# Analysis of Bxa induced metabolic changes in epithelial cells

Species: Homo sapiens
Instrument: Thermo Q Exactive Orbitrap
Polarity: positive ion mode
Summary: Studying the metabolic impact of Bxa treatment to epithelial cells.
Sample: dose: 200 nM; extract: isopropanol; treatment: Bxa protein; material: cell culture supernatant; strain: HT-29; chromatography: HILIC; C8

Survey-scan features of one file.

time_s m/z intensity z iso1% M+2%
369 126.022 1.2e5 - - -
370 381.080 1.9e5 1 13 -
370 265.112 3.1e4 - - -
370 349.132 4.0e4 - - -
371 365.084 1.8e4 - - -
371 708.226 4.4e4 - - -
371 196.097 1.9e4 - - -
371 427.076 1.8e4 - - -
371 365.119 7.3e4 - - -
371 365.117 3.5e4 - - -
371 353.130 2.8e4 - - -
371 623.453 2.0e4 2 64 -
372 122.096 1.4e5 - - -
372 159.092 8.6e4 1 9 -
372 318.149 3.2e4 1 22 -
372 150.058 2.8e4 - - -
373 512.103 4.1e4 1 16 -
373 123.964 1.1e5 - - -
373 103.956 5.1e4 - - -
373 195.036 3.0e4 - - -
373 369.384 6.5e4 1 27 -
373 327.207 4.6e4 1 28 -
373 659.482 3.4e4 2 77 -
373 398.995 2.6e4 - - -
374 353.937 1.8e5 - - -
374 355.935 7.5e4 - - -
374 357.968 2.3e4 - - -
375 365.095 6.8e4 1 13 -
375 105.954 2.0e4 - - -
375 187.999 1.9e4 - - -
375 717.215 5.4e4 1 34 -
376 126.066 9.4e4 - - -
376 494.812 4.1e4 - - -
376 249.135 3.9e4 1 14 -
376 242.114 3.0e4 - - -
377 331.109 1.0e5 1 18 6
377 265.082 5.6e4 - - -
377 150.128 2.7e4 - - -
377 330.166 3.0e4 1 15 -
377 369.218 1.8e4 - - -
377 221.092 1.1e5 1 11 -
377 259.202 4.9e4 1 15 -
377 204.066 2.9e4 - - -
377 244.061 1.9e4 - - -
378 91.276 1.9e4 - - -
378 368.113 3.1e4 - - -
378 122.096 1.5e5 - - -
378 205.068 6.0e4 - - -
378 296.186 2.1e4 - - -
379 266.173 1.9e4 - - -
379 265.130 1.8e5 1 11 -
379 203.053 1.8e5 1 6 -
379 444.223 2.5e4 1 23 -
379 353.130 2.4e4 - - -
380 275.009 6.4e4 - - -
380 681.495 3.8e4 2 82 -
380 355.202 2.9e4 1 27 -
380 245.075 2.4e4 - - -
381 739.197 3.1e4 1 38 -
381 250.178 4.5e4 1 15 -
381 281.096 3.3e4 - - -
381 154.086 3.0e4 - - -
381 198.149 2.7e4 - - -
382 425.061 2.8e4 - - -
382 765.181 4.0e4 - - -
382 284.165 4.4e4 1 16 -
382 313.321 1.8e4 - - -
383 372.202 2.1e5 1 18 -
383 476.307 9.0e4 1 23 -
383 447.055 3.0e4 - - -
383 182.985 2.3e4 - - -
383 188.165 2.2e4 - - -
383 177.102 7.5e4 1 11 -
383 376.102 3.5e4 - - -
383 481.262 2.0e4 - - -
384 433.093 6.0e4 1 18 -
384 496.421 1.8e4 - - -
385 397.081 5.4e4 1 17 -
385 118.086 4.9e4 - - -
385 667.479 2.6e4 2 69 -
385 444.223 2.4e4 - - -
385 214.144 2.0e4 - - -
386 199.108 3.0e4 - - -
386 500.839 2.6e4 - - -
386 423.064 9.1e4 - - -
386 523.855 3.1e4 1 41 -
386 123.100 2.1e4 - - -
387 236.939 1.2e5 - - -
387 303.884 6.7e4 - - -
387 158.961 4.2e4 - - -
387 704.010 3.7e4 2 43 -
387 138.091 3.3e4 - - -
387 254.949 2.3e4 - - -
387 494.812 2.2e4 - - -
387 385.379 5.8e4 1 32 -
387 223.988 2.0e4 - - -
387 296.046 1.1e5 1 6 -
387 526.432 3.2e4 - - -
388 703.508 3.6e4 - - -
388 285.290 2.9e4 1 25 -
